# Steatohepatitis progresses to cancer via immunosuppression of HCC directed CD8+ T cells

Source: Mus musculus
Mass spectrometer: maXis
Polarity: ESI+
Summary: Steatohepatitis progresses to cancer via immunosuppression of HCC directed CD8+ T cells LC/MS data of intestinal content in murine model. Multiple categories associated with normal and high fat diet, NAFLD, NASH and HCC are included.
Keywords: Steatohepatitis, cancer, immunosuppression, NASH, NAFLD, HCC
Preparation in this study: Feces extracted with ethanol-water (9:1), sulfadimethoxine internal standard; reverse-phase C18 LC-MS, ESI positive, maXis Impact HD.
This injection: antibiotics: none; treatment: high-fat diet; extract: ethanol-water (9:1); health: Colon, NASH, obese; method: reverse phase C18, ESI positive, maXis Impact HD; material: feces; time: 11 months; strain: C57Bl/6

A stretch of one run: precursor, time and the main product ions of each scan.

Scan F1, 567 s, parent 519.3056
<peaks>
127.107(30)
128.057(41)
133.054(46)
133.100(69)
163.064(34)
175.146(50)
176.990(108)
184.066(33)
193.158(34)
194.973(32)
195.002(96)
210.948(46)
219.044(119)
233.080(50)
237.185(33)
244.086(30)
251.032(139)
256.171(30)
277.090(58)
301.196(32)
377.291(49)
385.179(38)
422.260(33)
427.261(57)
427.340(51)
436.237(34)
451.513(38)
465.370(33)
468.313(38)
481.259(30)
483.234(34)
486.732(46)
512.169(46)
516.122(30)
517.357(77)
519.301(999)
</peaks>

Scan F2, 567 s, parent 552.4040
<peaks>
88.046(61)
95.085(63)
104.103(129)
105.113(52)
125.002(61)
131.073(66)
149.132(48)
150.040(66)
159.096(46)
176.153(48)
177.128(44)
184.018(70)
184.074(477)
198.985(48)
258.113(74)
275.085(48)
275.211(53)
282.148(50)
283.208(63)
341.262(46)
345.240(50)
369.332(98)
373.264(46)
421.334(46)
432.282(48)
497.169(53)
519.427(61)
527.487(52)
531.372(55)
533.389(50)
534.399(114)
536.404(46)
537.997(112)
549.375(55)
550.422(81)
552.404(999)
</peaks>

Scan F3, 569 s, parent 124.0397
<peaks>
123.053(73)
123.090(181)
124.040(999)
124.088(649)
</peaks>

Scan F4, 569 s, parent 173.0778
<peaks>
86.098(100)
87.057(90)
131.089(185)
131.919(125)
134.060(85)
151.929(125)
155.067(75)
162.067(135)
169.987(115)
173.080(999)
</peaks>

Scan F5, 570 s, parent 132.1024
<peaks>
86.098(999)
106.016(72)
109.017(83)
110.918(38)
113.968(64)
118.916(75)
132.103(581)
</peaks>

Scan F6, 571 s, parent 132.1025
<peaks>
86.097(999)
87.101(160)
106.028(54)
115.965(49)
116.071(37)
125.965(49)
132.102(761)
</peaks>

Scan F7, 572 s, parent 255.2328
<peaks>
81.068(409)
83.049(276)
85.101(304)
97.106(371)
110.106(228)
111.079(238)
111.117(247)
115.074(476)
121.104(247)
123.042(400)
123.115(247)
126.040(609)
135.114(228)
141.146(200)
143.113(257)
153.005(323)
159.971(209)
171.141(238)
177.162(295)
181.152(209)
185.153(228)
190.994(457)
199.168(342)
213.172(266)
219.126(257)
220.212(247)
224.141(295)
228.087(190)
231.052(247)
235.140(219)
237.164(209)
237.221(999)
238.227(257)
239.232(200)
244.136(247)
245.152(200)
</peaks>

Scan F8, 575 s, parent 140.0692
<peaks>
80.948(108)
99.062(108)
112.970(145)
126.966(52)
140.068(999)
</peaks>

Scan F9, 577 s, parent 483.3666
<peaks>
111.082(51)
115.037(87)
137.022(35)
163.152(51)
171.112(44)
195.135(42)
198.137(44)
205.107(38)
212.082(42)
223.065(72)
229.048(40)
231.146(49)
234.084(40)
249.177(38)
262.109(68)
277.113(65)
292.206(38)
297.082(35)
300.062(49)
309.246(44)
314.206(42)
322.284(56)
344.015(35)
346.347(35)
365.243(37)
385.310(40)
413.327(58)
416.308(40)
421.142(44)
459.278(47)
476.308(38)
481.285(73)
481.340(42)
481.381(103)
481.854(38)
483.364(999)
</peaks>

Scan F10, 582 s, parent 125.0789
<peaks>
84.042(154)
84.959(162)
115.971(272)
116.972(220)
125.080(999)
</peaks>

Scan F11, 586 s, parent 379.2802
<peaks>
93.071(81)
119.092(68)
125.019(58)
139.111(55)
149.056(53)
167.145(91)
174.064(58)
201.161(58)
217.171(45)
230.094(50)
237.034(83)
244.158(68)
278.175(40)
311.194(30)
321.239(83)
330.203(71)
334.195(43)
340.225(66)
343.197(93)
344.270(40)
353.246(63)
359.241(35)
376.777(126)
377.237(58)
377.270(353)
377.315(68)
377.750(53)
379.279(999)
</peaks>

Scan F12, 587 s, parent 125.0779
<peaks>
124.040(525)
124.087(999)
125.041(61)
125.082(325)
</peaks>

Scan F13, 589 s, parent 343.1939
<peaks>
117.071(100)
119.024(108)
143.039(67)
155.163(129)
163.144(146)
166.023(71)
169.132(79)
175.045(150)
184.042(67)
184.069(179)
189.042(87)
195.070(162)
196.039(121)
207.100(79)
212.988(104)
221.148(87)
225.080(100)
227.063(92)
231.015(62)
231.870(125)
243.182(137)
269.159(133)
269.226(75)
282.281(158)
287.231(233)
310.297(108)
330.759(87)
341.303(108)
343.191(999)
</peaks>

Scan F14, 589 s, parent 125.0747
<peaks>
83.063(860)
84.963(999)
107.061(527)
115.965(471)
</peaks>

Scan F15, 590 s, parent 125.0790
<peaks>
84.961(999)
</peaks>

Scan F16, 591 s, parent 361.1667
<peaks>
80.950(230)
103.044(177)
143.000(292)
143.079(274)
159.012(212)
160.973(309)
164.995(212)
167.137(230)
177.015(195)
180.996(230)
196.990(159)
198.102(354)
201.003(292)
207.066(177)
212.030(159)
225.036(212)
229.037(354)
235.018(256)
243.219(301)
259.116(150)
265.065(177)
281.056(230)
300.891(159)
319.196(539)
333.199(248)
336.049(141)
336.934(248)
337.203(999)
339.208(141)
341.245(168)
355.213(177)
357.233(177)
359.224(283)
359.283(141)
359.307(203)
361.172(159)
</peaks>

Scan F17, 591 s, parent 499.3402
<peaks>
79.059(17)
83.086(13)
141.073(14)
155.012(40)
161.132(21)
173.030(21)
173.125(16)
180.102(15)
180.842(17)
189.110(13)
195.102(22)
219.072(21)
219.101(23)
225.083(14)
229.048(19)
237.113(15)
255.141(16)
260.105(14)
267.126(14)
318.319(14)
331.216(16)
353.263(14)
357.250(16)
361.260(23)
376.171(15)
392.474(14)
440.314(14)
441.214(33)
477.188(14)
481.337(16)
482.327(16)
496.413(48)
496.559(16)
497.280(174)
497.337(56)
499.338(999)
</peaks>

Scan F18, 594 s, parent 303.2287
<peaks>
81.071(62)
95.091(76)
107.070(45)
121.099(74)
135.122(87)
153.089(39)
163.147(62)
170.046(66)
181.121(70)
183.107(50)
185.029(54)
208.233(37)
221.158(31)
236.176(60)
241.129(29)
249.193(62)
269.230(58)
287.236(54)
288.168(52)
301.213(62)
303.228(999)
</peaks>

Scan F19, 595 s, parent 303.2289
<peaks>
85.103(101)
93.067(50)
112.088(118)
119.085(126)
131.083(63)
145.102(113)
177.091(97)
180.102(105)
191.178(101)
205.008(126)
218.075(109)
218.144(88)
221.150(71)
260.132(59)
270.232(92)
285.083(92)
301.133(97)
301.239(59)
301.699(155)
303.225(999)
</peaks>

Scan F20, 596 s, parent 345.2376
<peaks>
75.049(84)
177.045(82)
181.134(58)
184.068(73)
201.042(44)
229.040(58)
271.001(58)
325.060(35)
340.231(44)
343.202(227)
343.291(117)
345.238(999)
</peaks>

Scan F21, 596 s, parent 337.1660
<peaks>
118.980(105)
126.979(125)
153.132(110)
154.001(171)
155.070(141)
179.008(90)
182.032(100)
185.009(176)
185.049(110)
190.997(110)
195.072(110)
200.010(191)
201.005(110)
211.026(100)
217.072(161)
217.097(115)
219.058(105)
220.067(95)
221.012(95)
235.073(130)
236.106(110)
238.105(90)
247.236(115)
259.022(141)
259.118(115)
273.081(110)
279.075(201)
279.118(120)
285.138(120)
289.206(130)
293.182(125)
300.280(206)
307.138(90)
334.119(90)
335.159(391)
337.166(999)
</peaks>

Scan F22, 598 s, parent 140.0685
<peaks>
110.062(101)
114.085(90)
140.069(999)
</peaks>

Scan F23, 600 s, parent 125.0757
<peaks>
84.963(267)
125.079(999)
</peaks>

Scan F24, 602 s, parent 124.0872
<peaks>
123.052(68)
123.090(251)
123.116(58)
124.040(999)
124.086(704)
</peaks>

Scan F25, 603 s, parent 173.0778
<peaks>
88.950(115)
89.072(108)
133.931(47)
141.953(57)
145.080(88)
145.098(91)
151.943(74)
173.079(999)
</peaks>

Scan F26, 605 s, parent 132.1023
<peaks>
86.072(32)
86.098(888)
98.008(45)
111.022(111)
132.101(999)
</peaks>

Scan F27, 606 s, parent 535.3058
<peaks>
121.104(68)
123.116(77)
133.102(127)
142.027(71)
145.085(68)
149.134(89)
155.005(71)
182.080(65)
183.100(65)
248.164(71)
253.200(89)
257.072(71)
261.025(83)
304.196(56)
316.176(59)
321.179(83)
338.252(77)
389.335(101)
393.201(68)
397.365(98)
401.251(142)
409.269(95)
431.220(59)
445.360(80)
491.300(83)
497.275(175)
497.975(62)
499.307(62)
513.319(59)
518.067(65)
518.383(59)
532.362(119)
532.843(83)
533.314(65)
533.380(480)
535.301(999)
</peaks>

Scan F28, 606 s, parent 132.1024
<peaks>
74.941(38)
86.098(999)
87.099(45)
90.979(46)
100.005(57)
109.020(38)
111.023(111)
115.087(45)
115.963(31)
120.029(82)
121.033(69)
132.100(951)
</peaks>

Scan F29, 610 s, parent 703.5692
<peaks>
89.968(28)
121.092(31)
125.001(47)
175.080(39)
184.073(999)
185.082(55)
185.126(28)
189.161(32)
195.114(46)
207.184(37)
267.176(26)
277.221(25)
279.236(28)
285.107(34)
332.191(36)
337.192(36)
379.218(29)
410.211(32)
446.133(31)
463.221(27)
487.378(26)
505.690(27)
526.399(28)
555.446(27)
575.300(27)
579.949(30)
583.205(26)
605.431(28)
611.256(26)
648.432(31)
650.945(45)
700.465(33)
700.512(51)
701.340(32)
701.491(34)
703.574(337)
</peaks>

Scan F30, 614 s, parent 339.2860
<peaks>
96.953(51)
97.106(61)
123.069(54)
166.047(44)
199.136(49)
235.020(31)
239.031(41)
239.056(44)
289.205(34)
303.175(51)
305.194(44)
305.278(29)
321.316(54)
324.121(32)
337.121(88)
337.158(27)
337.271(288)
337.771(41)
339.286(999)
</peaks>
